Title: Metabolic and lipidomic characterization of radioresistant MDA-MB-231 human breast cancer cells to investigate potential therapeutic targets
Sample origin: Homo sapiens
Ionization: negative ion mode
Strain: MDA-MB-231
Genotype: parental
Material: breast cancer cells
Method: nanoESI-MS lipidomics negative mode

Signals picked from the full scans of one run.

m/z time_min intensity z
1012.8 0.42 2.5e3 -
757.3 0.42 2.5e3 -
553.2 0.42 2.4e3 -
578.1 0.42 5.3e3 1
540.1 0.42 4.3e3 -
837.7 0.42 2.6e3 -
764.6 0.42 2.5e3 1
1088.7 0.42 2.5e3 1
857.5 0.42 2.5e3 -
785.1 0.42 5.9e3 -
549.2 0.42 3.7e3 -
484.2 0.42 3.1e3 -
512.0 0.42 3.0e3 -
830.7 0.42 2.4e3 -
1011.9 0.42 2.4e3 -
835.6 0.43 5.6e3 -
861.6 0.43 4.0e3 1
617.3 0.43 3.1e3 -
583.5 0.43 5.1e3 -
864.8 0.43 4.0e3 1
1067.4 0.43 3.5e3 -
722.5 0.43 3.1e3 -
840.5 0.43 3.0e3 -
789.7 0.43 4.5e3 -
1067.6 0.43 3.4e3 -
805.4 0.43 3.7e3 -
746.5 0.43 2.6e3 -
859.6 0.43 2.4e3 -
616.0 0.43 5.2e3 -
762.3 0.43 3.4e3 -
1063.4 0.43 2.6e3 -
560.1 0.44 6.1e3 -
606.6 0.44 4.8e3 -
580.2 0.44 3.9e3 -
1067.8 0.44 3.9e3 -
618.0 0.44 3.3e3 -
635.0 0.44 3.1e3 -
865.5 0.44 2.4e3 -
589.0 0.44 4.6e3 -
596.7 0.44 4.5e3 1
748.8 0.44 4.3e3 1
888.8 0.44 3.9e3 -
834.3 0.44 3.7e3 -
746.6 0.44 3.4e3 -
615.4 0.44 3.2e3 -
838.5 0.44 3.2e3 -
533.6 0.44 2.9e3 -
609.8 0.44 5.1e3 -
818.4 0.44 4.8e3 -
718.6 0.44 4.6e3 -
831.8 0.44 3.5e3 -
844.4 0.44 3.2e3 -
551.2 0.44 3.2e3 -
596.9 0.44 2.5e3 -
568.3 0.44 5.1e3 -
600.1 0.44 3.4e3 -
1068.7 0.44 3.1e3 -
722.7 0.44 3.0e3 1
1065.6 0.44 2.9e3 -
539.1 0.44 6.5e3 -
759.0 0.44 4.4e3 -
783.7 0.44 3.6e3 -
630.9 0.44 3.5e3 -
630.3 0.44 3.2e3 -
773.5 0.44 3.1e3 -
512.0 0.44 2.8e3 -
1088.2 0.44 2.4e3 -
580.3 0.45 4.3e3 -
806.6 0.45 3.3e3 -
632.2 0.45 3.1e3 -
1038.5 0.45 2.7e3 -
577.6 0.45 2.6e3 -
649.1 0.45 2.6e3 -
835.6 0.45 6.6e3 -
510.2 0.45 4.0e3 -
1040.7 0.45 3.4e3 -
507.1 0.45 3.2e3 -
634.2 0.45 2.9e3 -
508.3 0.45 2.6e3 -
1094.8 0.45 2.4e3 1
1063.6 0.45 2.4e3 -
623.1 0.45 2.4e3 -
612.0 0.45 5.1e3 -
810.5 0.45 3.6e3 -
775.6 0.45 3.4e3 -
567.0 0.45 5.6e3 -
889.7 0.45 3.9e3 -
590.5 0.45 3.8e3 -
633.4 0.45 3.0e3 -
619.0 0.45 2.6e3 -
595.7 0.45 2.6e3 -
630.1 0.45 2.4e3 -
606.5 0.46 4.0e3 -
784.5 0.46 3.5e3 -
792.5 0.46 3.0e3 -
621.1 0.46 2.4e3 -
610.2 0.46 6.7e3 -
566.8 0.46 3.8e3 -
533.1 0.46 3.4e3 -
591.8 0.46 3.4e3 -
569.4 0.46 3.3e3 1
576.3 0.46 3.2e3 -
762.5 0.46 3.1e3 -
1060.5 0.46 3.0e3 -
579.9 0.46 2.9e3 -
590.6 0.46 2.8e3 -
913.5 0.46 2.6e3 -
583.3 0.46 6.6e3 -
610.7 0.46 5.8e3 -
539.5 0.46 4.9e3 1
833.5 0.46 4.0e3 -
888.5 0.46 3.8e3 -
804.5 0.46 2.7e3 -
718.6 0.46 5.1e3 -
1066.3 0.46 3.7e3 -
777.6 0.46 3.2e3 -
579.0 0.46 2.9e3 -
693.5 0.46 2.9e3 -
1064.3 0.46 2.8e3 -
772.6 0.46 2.7e3 -
1036.5 0.46 2.7e3 -
745.6 0.46 2.5e3 -
808.0 0.46 6.8e3 -
775.6 0.46 3.3e3 -
774.5 0.46 3.2e3 -
865.0 0.46 2.8e3 -
638.0 0.46 2.6e3 -
568.2 0.47 5.9e3 1
864.5 0.47 4.4e3 -
578.5 0.47 3.5e3 -
816.5 0.47 3.1e3 -
812.5 0.47 3.1e3 -
556.6 0.47 3.0e3 -
811.4 0.47 2.5e3 -
1090.5 0.47 2.4e3 -
624.1 0.47 2.4e3 -
611.3 0.47 5.3e3 -
588.0 0.47 5.2e3 -
810.0 0.47 4.6e3 -
1063.7 0.47 2.6e3 -
593.7 0.47 5.3e3 -
748.5 0.47 5.2e3 1
805.7 0.47 3.3e3 -
636.1 0.47 2.6e3 -
511.3 0.47 5.8e3 -
790.2 0.47 4.7e3 -
758.4 0.47 4.0e3 -
819.5 0.47 3.4e3 -
630.3 0.47 2.8e3 -
721.6 0.47 2.5e3 -
1086.3 0.47 2.4e3 -
807.1 0.47 4.4e3 -
597.3 0.47 3.6e3 -
1014.5 0.47 3.1e3 -
642.1 0.47 2.9e3 -
633.9 0.47 2.5e3 -
790.5 0.48 5.2e3 -
606.4 0.48 3.6e3 -
616.7 0.48 3.1e3 -
816.6 0.48 2.5e3 -
612.9 0.48 5.1e3 -
606.9 0.48 5.0e3 -
607.9 0.48 4.8e3 -
836.5 0.48 4.6e3 -
566.7 0.48 4.4e3 -
784.1 0.48 4.2e3 -
550.2 0.48 4.0e3 -
510.1 0.48 4.0e3 -
1013.6 0.48 3.3e3 1
577.1 0.48 2.9e3 -
539.1 0.48 6.6e3 -
534.5 0.48 5.9e3 -
759.3 0.48 5.3e3 -
861.6 0.48 4.7e3 1
836.7 0.48 4.0e3 1
1066.6 0.48 3.9e3 -
883.7 0.48 3.6e3 -
551.0 0.48 3.4e3 -
1040.2 0.48 3.3e3 -
1069.6 0.48 2.5e3 -
818.8 0.48 2.4e3 -
748.6 0.48 5.0e3 -
790.7 0.48 3.2e3 -
615.3 0.48 2.8e3 -
719.8 0.48 2.7e3 -
750.5 0.48 2.7e3 -
757.6 0.49 2.9e3 -
832.4 0.49 2.9e3 -
830.8 0.49 2.7e3 -
1041.8 0.49 2.4e3 -
534.2 0.49 4.5e3 -
784.5 0.49 3.4e3 -
576.1 0.49 3.1e3 -
632.0 0.49 3.0e3 -
748.2 0.49 2.8e3 -
775.9 0.49 2.8e3 -
791.4 0.49 2.7e3 -
1068.9 0.49 2.5e3 -
484.2 0.49 2.5e3 -
789.4 0.49 6.3e3 -
